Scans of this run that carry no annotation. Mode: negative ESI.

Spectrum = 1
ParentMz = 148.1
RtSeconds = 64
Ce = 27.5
m/z (Th)	RA (%)
58.9	1
71.0	1
75.0	1
99.9	12
101.0	1
104.2	2
104.9	1
106.0	1
119.2	5
119.9	12
129.1	2
130.0	1
148.0	100

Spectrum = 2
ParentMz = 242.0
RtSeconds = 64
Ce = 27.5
m/z (Th)	RA (%)
161.9	100
163.0	8

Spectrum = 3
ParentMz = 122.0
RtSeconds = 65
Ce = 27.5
m/z (Th)	RA (%)
78.1	5
122.0	100

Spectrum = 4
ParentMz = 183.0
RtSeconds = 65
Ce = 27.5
m/z (Th)	RA (%)
165.1	100

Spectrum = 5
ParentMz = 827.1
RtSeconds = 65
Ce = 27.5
m/z (Th)	RA (%)
341.0	22
383.1	4
424.9	5
442.8	7
503.1	60
545.2	15
587.0	18
605.1	14
665.0	100
707.4	17
748.6	3
749.2	28
767.0	24

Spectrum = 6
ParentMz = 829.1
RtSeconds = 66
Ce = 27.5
m/z (Th)	RA (%)
340.9	12
442.7	5
502.4	4
503.1	45
504.1	7
545.2	8
587.0	11
588.1	5
604.9	13
665.1	100
666.1	25
707.3	5
749.1	15
750.0	5
767.1	15
768.1	5

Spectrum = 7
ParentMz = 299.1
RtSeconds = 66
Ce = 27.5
m/z (Th)	RA (%)
167.0	100
237.0	5
239.1	3

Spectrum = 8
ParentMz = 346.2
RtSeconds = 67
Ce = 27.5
m/z (Th)	RA (%)
210.9	100

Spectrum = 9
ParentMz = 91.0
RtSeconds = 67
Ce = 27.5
m/z (Th)	RA (%)
58.9	7
71.0	10
89.1	5
90.9	100

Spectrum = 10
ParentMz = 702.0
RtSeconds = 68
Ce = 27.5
m/z (Th)	RA (%)
211.1	10
346.0	100

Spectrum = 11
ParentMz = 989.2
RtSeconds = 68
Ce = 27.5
m/z (Th)	RA (%)
323.1	15
485.2	4
502.7	6
545.3	4
587.0	6
604.9	9
665.0	39
707.2	16
749.2	16
767.1	7
827.0	100
869.2	9
911.1	20
971.3	3

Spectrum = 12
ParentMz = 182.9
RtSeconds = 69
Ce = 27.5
m/z (Th)	RA (%)
164.9	100

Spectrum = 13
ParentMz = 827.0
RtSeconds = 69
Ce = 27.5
m/z (Th)	RA (%)
341.0	11
383.2	14
412.4	3
442.6	19
485.2	35
502.5	8
503.1	56
545.2	30
587.0	22
604.8	24
647.2	3
665.1	95
707.1	6
748.6	10
749.2	100
767.0	16
809.1	31

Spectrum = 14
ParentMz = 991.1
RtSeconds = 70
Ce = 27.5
m/z (Th)	RA (%)
383.2	7
485.1	57
486.1	50
605.0	8
606.0	13
665.0	31
666.1	50
707.4	4
708.4	7
749.1	9
750.0	24
768.0	8
827.3	38
828.1	100
870.3	13
911.1	5
912.1	39
930.1	13

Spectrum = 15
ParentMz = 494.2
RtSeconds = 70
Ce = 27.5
m/z (Th)	RA (%)
161.0	93
255.2	13
272.1	16
276.1	16
295.2	9
312.3	11
326.0	9
413.2	12
418.9	9
434.1	100
437.2	18
449.3	57
450.3	25
455.1	70
455.8	11
464.2	79
476.3	17
485.1	43

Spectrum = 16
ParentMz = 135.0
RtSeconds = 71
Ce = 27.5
m/z (Th)	RA (%)
91.1	1
91.9	4
134.9	100

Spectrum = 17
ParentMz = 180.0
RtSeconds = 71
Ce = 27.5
m/z (Th)	RA (%)
93.0	11
118.9	10
136.0	11
163.0	100
180.0	23

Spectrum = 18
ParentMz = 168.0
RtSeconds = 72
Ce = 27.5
m/z (Th)	RA (%)
123.9	100
148.0	67
168.1	4

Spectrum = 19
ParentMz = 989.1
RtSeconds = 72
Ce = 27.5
m/z (Th)	RA (%)
383.2	9
485.3	55
502.9	14
545.2	8
574.9	4
587.1	3
605.0	31
647.2	4
665.1	100
707.3	9
749.1	30
767.0	12
826.4	6
827.1	92
869.3	7
911.1	26
929.0	11

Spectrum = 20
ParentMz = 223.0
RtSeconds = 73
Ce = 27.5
m/z (Th)	RA (%)
205.2	38
206.1	100

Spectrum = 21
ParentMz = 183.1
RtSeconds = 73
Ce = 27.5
m/z (Th)	RA (%)
164.9	100

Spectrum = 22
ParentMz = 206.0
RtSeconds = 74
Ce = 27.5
m/z (Th)	RA (%)
108.0	8
162.0	100
187.3	3
188.0	61

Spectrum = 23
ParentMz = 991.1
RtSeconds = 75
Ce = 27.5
m/z (Th)	RA (%)
383.2	5
485.2	50
486.2	46
604.9	12
606.1	18
665.1	36
666.0	70
708.3	6
749.2	9
750.1	27
767.9	11
827.2	42
828.1	100
870.3	11
911.6	17
912.2	35
929.4	4
930.1	14

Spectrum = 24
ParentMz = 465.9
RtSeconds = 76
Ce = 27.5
m/z (Th)	RA (%)
162.0	6
187.9	5
205.1	6
205.9	24
223.0	100

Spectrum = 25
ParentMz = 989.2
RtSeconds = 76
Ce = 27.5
m/z (Th)	RA (%)
340.9	4
383.3	4
485.2	28
502.9	15
545.3	12
574.9	4
604.9	28
647.2	6
665.0	100
707.3	7
749.1	28
767.1	9
827.1	84
869.3	6
911.1	28
929.1	10

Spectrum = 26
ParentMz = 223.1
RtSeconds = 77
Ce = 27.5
m/z (Th)	RA (%)
205.1	33
206.0	100

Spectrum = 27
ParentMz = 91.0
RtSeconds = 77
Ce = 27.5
m/z (Th)	RA (%)
59.1	8
71.0	10
89.1	5
90.9	100

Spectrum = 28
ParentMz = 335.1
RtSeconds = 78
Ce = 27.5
m/z (Th)	RA (%)
185.0	100

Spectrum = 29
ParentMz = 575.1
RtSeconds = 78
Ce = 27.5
m/z (Th)	RA (%)
221.3	12
222.3	10
305.5	19
337.2	36
340.0	18
376.3	12
397.6	21
400.6	20
487.4	17
495.4	11
512.3	10
515.3	46
530.4	30
531.2	44
536.2	95
545.0	100
557.3	35
565.0	35

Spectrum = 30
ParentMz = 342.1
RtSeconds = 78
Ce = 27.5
m/z (Th)	RA (%)
132.0	4
226.0	36
227.0	100
228.0	5
298.2	5
324.1	4

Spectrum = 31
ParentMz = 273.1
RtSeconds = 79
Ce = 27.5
m/z (Th)	RA (%)
201.0	100

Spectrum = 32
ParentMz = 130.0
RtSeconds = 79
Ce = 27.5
m/z (Th)	RA (%)
130.2	100

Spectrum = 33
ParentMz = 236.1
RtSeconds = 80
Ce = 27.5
m/z (Th)	RA (%)
192.1	100

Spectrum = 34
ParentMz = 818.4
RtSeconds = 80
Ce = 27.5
m/z (Th)	RA (%)
617.2	4
626.2	3
656.2	20
677.3	23
698.2	14
707.2	11
737.2	100
738.1	4
758.3	60
779.2	78
779.8	6
788.2	37

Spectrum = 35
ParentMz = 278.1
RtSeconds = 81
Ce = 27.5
m/z (Th)	RA (%)
101.0	8
116.1	13
158.1	5
161.0	10
188.0	100
200.1	3
218.0	14
230.1	47
259.9	13

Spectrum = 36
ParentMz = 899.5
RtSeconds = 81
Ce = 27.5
m/z (Th)	RA (%)
485.1	4
647.1	8
698.3	8
707.3	5
737.3	43
758.3	19
758.9	7
779.3	26
788.4	13
818.3	100
819.4	3
827.0	5
839.3	57
839.9	8
860.3	83
869.2	30
869.9	3

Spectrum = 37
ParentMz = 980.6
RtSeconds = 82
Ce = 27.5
m/z (Th)	RA (%)
647.3	4
664.9	3
728.3	5
779.4	12
788.2	7
818.4	48
839.2	24
839.9	6
860.4	27
869.1	19
869.9	5
899.4	100
920.3	40
920.9	10
941.3	71
950.3	27

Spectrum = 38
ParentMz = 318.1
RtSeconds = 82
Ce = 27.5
m/z (Th)	RA (%)
274.0	100

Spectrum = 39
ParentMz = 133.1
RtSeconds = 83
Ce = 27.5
m/z (Th)	RA (%)
133.1	100

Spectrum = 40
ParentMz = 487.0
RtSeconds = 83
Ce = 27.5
m/z (Th)	RA (%)
243.1	100

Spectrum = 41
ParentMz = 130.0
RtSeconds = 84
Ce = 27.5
m/z (Th)	RA (%)
130.0	100

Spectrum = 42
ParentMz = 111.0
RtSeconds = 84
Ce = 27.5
m/z (Th)	RA (%)
110.9	100

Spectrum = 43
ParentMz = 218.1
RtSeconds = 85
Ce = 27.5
m/z (Th)	RA (%)
88.0	100
146.0	7

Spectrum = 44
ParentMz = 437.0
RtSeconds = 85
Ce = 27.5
m/z (Th)	RA (%)
218.1	100

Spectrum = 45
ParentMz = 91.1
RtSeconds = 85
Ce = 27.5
m/z (Th)	RA (%)
59.0	6
70.9	8
88.9	4
91.0	100

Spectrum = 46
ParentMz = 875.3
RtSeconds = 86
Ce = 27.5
m/z (Th)	RA (%)
476.2	35
500.2	71
503.4	55
569.0	38
582.5	58
636.7	35
646.3	42
655.4	100
669.2	33
715.6	47
723.3	37
765.4	37
777.1	60
815.7	83
832.4	78
838.4	68
855.6	35
858.6	34

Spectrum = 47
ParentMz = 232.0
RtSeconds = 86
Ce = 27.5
m/z (Th)	RA (%)
79.9	4
81.0	7
151.2	17
152.1	100
153.0	8

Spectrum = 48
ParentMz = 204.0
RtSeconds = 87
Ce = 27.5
m/z (Th)	RA (%)
160.1	100

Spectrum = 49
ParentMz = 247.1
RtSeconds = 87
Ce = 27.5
m/z (Th)	RA (%)
118.0	100
127.9	49

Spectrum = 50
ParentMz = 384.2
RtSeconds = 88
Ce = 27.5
m/z (Th)	RA (%)
128.9	5
135.0	100
136.0	5
175.9	20
187.9	31
248.1	76
249.0	6
254.1	62
255.0	6
256.0	5
269.3	5
282.9	3
339.0	3
366.1	3

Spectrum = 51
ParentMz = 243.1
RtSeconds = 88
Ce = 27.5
m/z (Th)	RA (%)
156.1	3
180.0	5
198.1	100
201.1	14

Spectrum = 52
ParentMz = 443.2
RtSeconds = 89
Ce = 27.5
m/z (Th)	RA (%)
282.2	6
314.2	5
326.2	80
327.1	14
339.2	11
340.2	8
355.3	11
357.2	22
358.3	5
381.2	49
382.1	11
383.1	7
399.2	66
400.3	21
401.1	100
402.2	22
425.1	26
426.1	6

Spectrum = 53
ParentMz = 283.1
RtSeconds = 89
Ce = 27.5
m/z (Th)	RA (%)
96.8	100
203.1	51
204.2	5

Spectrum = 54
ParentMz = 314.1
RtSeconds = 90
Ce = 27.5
m/z (Th)	RA (%)
152.0	100

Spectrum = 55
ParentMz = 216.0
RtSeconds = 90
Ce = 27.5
m/z (Th)	RA (%)
79.9	12
80.9	15
95.9	4
136.0	100
137.0	11
216.0	16

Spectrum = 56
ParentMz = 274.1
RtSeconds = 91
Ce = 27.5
m/z (Th)	RA (%)
171.0	8
173.0	58
174.0	4
176.0	100
177.0	10
192.0	5
194.0	17
256.0	9

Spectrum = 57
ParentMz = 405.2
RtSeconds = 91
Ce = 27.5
m/z (Th)	RA (%)
121.9	3
152.1	16
178.9	10
181.9	8
212.1	12
221.2	10
242.6	5
272.0	40
289.9	44
293.2	10
344.1	8
362.0	100

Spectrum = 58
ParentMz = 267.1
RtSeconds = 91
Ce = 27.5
m/z (Th)	RA (%)
135.1	100
151.0	3

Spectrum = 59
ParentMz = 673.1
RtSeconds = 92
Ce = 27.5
m/z (Th)	RA (%)
267.2	85
405.0	100

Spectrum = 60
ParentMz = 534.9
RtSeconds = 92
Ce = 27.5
m/z (Th)	RA (%)
267.0	100

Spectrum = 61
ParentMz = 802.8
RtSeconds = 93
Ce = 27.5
m/z (Th)	RA (%)
267.1	64
534.9	100

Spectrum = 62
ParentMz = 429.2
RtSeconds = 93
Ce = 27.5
m/z (Th)	RA (%)
134.9	100

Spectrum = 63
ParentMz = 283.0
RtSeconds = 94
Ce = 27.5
m/z (Th)	RA (%)
150.9	100
152.1	3

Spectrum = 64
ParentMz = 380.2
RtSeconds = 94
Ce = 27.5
m/z (Th)	RA (%)
146.1	3
263.0	6
290.2	3
308.1	100
309.1	14
362.2	23
363.3	3

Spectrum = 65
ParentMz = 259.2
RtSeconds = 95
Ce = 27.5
m/z (Th)	RA (%)
127.9	100
241.1	50

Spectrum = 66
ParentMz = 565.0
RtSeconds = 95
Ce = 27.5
m/z (Th)	RA (%)
282.0	100

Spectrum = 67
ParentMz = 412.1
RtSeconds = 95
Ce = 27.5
m/z (Th)	RA (%)
127.9	7
134.9	35
283.0	100
284.1	4

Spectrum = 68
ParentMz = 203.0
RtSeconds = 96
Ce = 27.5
m/z (Th)	RA (%)
97.0	3
121.0	4
123.0	44
124.0	4
160.0	8
172.9	100
173.9	5
203.0	9

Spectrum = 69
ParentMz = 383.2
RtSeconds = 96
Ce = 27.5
m/z (Th)	RA (%)
221.1	100
222.0	10
302.1	3

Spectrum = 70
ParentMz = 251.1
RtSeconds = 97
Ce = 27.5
m/z (Th)	RA (%)
134.9	100
135.9	5
161.0	4

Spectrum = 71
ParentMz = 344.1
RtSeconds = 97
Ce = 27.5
m/z (Th)	RA (%)
190.1	34
233.9	8
258.2	3
282.0	15
285.0	5
300.0	100
302.1	13
326.0	10

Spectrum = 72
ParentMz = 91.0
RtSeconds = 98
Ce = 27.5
m/z (Th)	RA (%)
58.9	5
71.0	8
89.0	5
90.9	100

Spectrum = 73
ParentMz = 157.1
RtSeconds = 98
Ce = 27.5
m/z (Th)	RA (%)
115.0	100
157.0	36

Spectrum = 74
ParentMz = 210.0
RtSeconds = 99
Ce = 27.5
m/z (Th)	RA (%)
192.0	100

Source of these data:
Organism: Rattus norvegicus
Instrument: Thermo Q Exactive Orbitrap
Material: brain tissue
Method: negative mode, reversed phase C18-PFP
This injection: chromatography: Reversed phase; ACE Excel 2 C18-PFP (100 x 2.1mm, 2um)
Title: Cocaine administration and withdrawal
Accession: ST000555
